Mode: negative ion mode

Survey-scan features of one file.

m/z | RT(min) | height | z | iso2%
125.929 | 15.35 | 3.9e1 | - | -
826.457 | 15.35 | 8.1e0 | - | -
407.266 | 15.36 | 1.6e1 | - | -
183.862 | 15.36 | 1.1e1 | - | -
406.683 | 15.36 | 1.0e1 | - | -
806.608 | 15.36 | 9.1e0 | - | -
925.239 | 15.37 | 1.7e1 | - | -
125.901 | 15.37 | 1.0e1 | - | -
425.269 | 15.37 | 9.8e0 | - | -
457.329 | 15.38 | 3.8e1 | - | -
374.720 | 15.38 | 1.8e1 | - | -
406.273 | 15.39 | 3.1e1 | - | -
216.856 | 15.40 | 4.5e1 | - | -
457.319 | 15.41 | 3.8e1 | - | -
339.200 | 15.41 | 1.0e1 | - | -
490.640 | 15.41 | 9.4e0 | - | -
118.927 | 15.42 | 2.7e1 | - | -
201.857 | 15.42 | 2.6e1 | - | -
169.872 | 15.42 | 9.3e0 | - | -
150.894 | 15.42 | 9.1e0 | - | -
144.925 | 15.43 | 4.5e1 | - | -
713.566 | 15.44 | 1.0e1 | - | -
174.868 | 15.45 | 3.3e1 | - | -
234.825 | 15.45 | 2.0e1 | - | -
708.485 | 15.45 | 1.2e1 | - | -
818.542 | 15.45 | 9.1e0 | - | -
308.755 | 15.46 | 2.2e1 | - | -
408.672 | 15.47 | 1.2e1 | - | -
465.345 | 15.47 | 1.5e1 | - | -
278.794 | 15.47 | 1.4e1 | - | -
263.167 | 15.48 | 2.2e1 | - | -
293.187 | 15.49 | 4.3e1 | - | -
174.868 | 15.49 | 2.6e1 | - | -
218.830 | 15.49 | 1.5e1 | - | -
641.450 | 15.49 | 1.0e1 | - | -
407.277 | 15.50 | 1.7e1 | - | -
451.321 | 15.50 | 8.5e0 | - | -
707.469 | 15.51 | 1.9e1 | - | -
184.865 | 15.53 | 2.2e1 | - | -
628.458 | 15.53 | 1.4e1 | - | -
306.759 | 15.53 | 1.3e1 | - | -
471.348 | 15.53 | 1.1e1 | - | -
269.793 | 15.53 | 5.1e0 | - | -
136.895 | 15.54 | 3.3e1 | - | -
341.729 | 15.54 | 1.6e1 | - | -
481.343 | 15.54 | 1.6e1 | - | -
144.928 | 15.55 | 3.7e1 | - | -
395.262 | 15.55 | 1.7e1 | - | -
682.551 | 15.55 | 1.2e1 | - | -
132.868 | 15.56 | 5.6e0 | - | -
695.559 | 15.57 | 1.0e1 | - | -
222.841 | 15.57 | 8.6e0 | - | -
141.927 | 15.57 | 7.1e0 | - | -
406.280 | 15.58 | 4.5e1 | - | -
325.187 | 15.59 | 3.9e1 | - | -
293.183 | 15.59 | 3.5e1 | - | -
627.463 | 15.59 | 3.3e1 | - | -
236.830 | 15.59 | 8.2e0 | - | -
112.987 | 15.61 | 4.1e1 | - | -
169.875 | 15.61 | 1.1e1 | - | -
136.896 | 15.62 | 3.6e1 | - | -
217.861 | 15.62 | 1.7e1 | - | -
706.461 | 15.62 | 1.2e1 | - | -
724.577 | 15.62 | 7.1e0 | - | -
101.933 | 15.63 | 4.4e1 | - | -
713.181 | 15.63 | 2.8e1 | - | -
118.931 | 15.64 | 2.3e1 | - | -
374.721 | 15.64 | 2.0e1 | - | -
276.792 | 15.64 | 1.6e1 | - | -
805.623 | 15.64 | 1.2e1 | - | -
485.294 | 15.64 | 3.5e1 | - | -
287.794 | 15.65 | 1.1e1 | - | -
388.708 | 15.65 | 8.1e0 | - | -
184.867 | 15.66 | 2.5e1 | - | -
299.788 | 15.66 | 1.3e1 | - | -
176.862 | 15.66 | 1.0e1 | - | -
126.930 | 15.66 | 8.1e0 | - | -
755.552 | 15.66 | 5.1e0 | - | -
144.925 | 15.67 | 4.3e1 | - | -
210.830 | 15.67 | 1.9e1 | - | -
374.726 | 15.67 | 1.9e1 | - | -
189.857 | 15.67 | 1.6e1 | - | -
306.754 | 15.67 | 1.2e1 | - | -
406.273 | 15.69 | 3.6e1 | - | -
174.868 | 15.69 | 2.5e1 | - | -
683.477 | 15.69 | 2.3e1 | - | -
272.798 | 15.69 | 1.8e1 | - | -
476.193 | 15.69 | 8.1e0 | - | -
113.931 | 15.70 | 3.5e1 | - | -
201.864 | 15.70 | 2.9e1 | - | -
234.824 | 15.70 | 2.4e1 | - | -
471.336 | 15.70 | 2.0e1 | - | -
714.165 | 15.71 | 1.3e1 | - | -
681.456 | 15.73 | 2.3e1 | - | -
310.759 | 15.74 | 1.4e1 | - | -
123.903 | 15.74 | 1.3e1 | - | -
284.803 | 15.74 | 9.1e0 | - | -
102.937 | 15.75 | 2.3e1 | - | -
926.242 | 15.75 | 1.7e1 | - | -
316.786 | 15.75 | 1.5e1 | - | -
